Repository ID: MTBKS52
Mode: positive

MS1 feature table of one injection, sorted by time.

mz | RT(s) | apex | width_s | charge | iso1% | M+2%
121.419 | 153 | 2.0e0 | 3 | - | - | -
145.932 | 155 | 1.2e1 | 3 | - | - | -
100.508 | 155 | 5.1e0 | 6 | - | - | -
130.970 | 155 | 3.5e1 | 5 | - | - | -
111.023 | 155 | 1.8e1 | 4 | - | - | -
158.009 | 155 | 1.6e1 | 4 | - | - | -
114.975 | 155 | 9.1e0 | 4 | - | - | -
137.064 | 155 | 8.1e0 | 4 | - | - | -
195.124 | 155 | 7.1e0 | 4 | - | - | -
311.135 | 156 | 1.5e1 | 3 | - | - | -
139.023 | 157 | 3.0e0 | 4 | - | - | -
102.014 | 158 | 6.1e0 | 6 | - | - | -
112.018 | 158 | 6.1e0 | 3 | - | - | -
130.011 | 159 | 5.1e0 | 4 | - | - | -
261.049 | 159 | 1.6e1 | 3 | - | - | -
157.135 | 159 | 9.1e0 | 2 | - | - | -
143.964 | 159 | 7.3e0 | 7 | - | - | -
153.951 | 160 | 2.0e0 | 4 | - | - | -
117.933 | 162 | 1.1e1 | 8 | - | - | -
114.974 | 162 | 8.1e0 | 5 | - | - | -
180.070 | 162 | 3.0e0 | 4 | - | - | -
158.012 | 162 | 1.4e1 | 5 | - | - | -
112.957 | 162 | 7.3e0 | 5 | - | - | -
102.094 | 162 | 6.1e0 | 4 | - | - | -
404.160 | 163 | 3.7e1 | 4 | - | - | -
114.970 | 164 | 7.1e0 | 4 | - | - | -
112.077 | 164 | 6.1e0 | 3 | - | - | -
157.042 | 164 | 4.1e0 | 7 | - | - | -
141.964 | 165 | 3.6e1 | 4 | - | - | -
147.049 | 165 | 2.0e0 | 6 | - | - | -
166.091 | 165 | 1.0e1 | 5 | - | - | -
158.082 | 166 | 1.2e1 | 6 | - | - | -
143.965 | 166 | 1.0e1 | 6 | - | - | -
102.018 | 166 | 7.1e0 | 7 | - | - | -
130.972 | 167 | 3.8e1 | 10 | - | - | -
219.054 | 167 | 3.7e1 | 2 | - | - | -
516.241 | 167 | 1.4e1 | 4 | - | - | -
110.023 | 167 | 7.1e0 | 5 | - | - | -
120.084 | 167 | 5.1e0 | 6 | - | - | -
598.251 | 167 | 2.0e0 | 4 | - | - | -
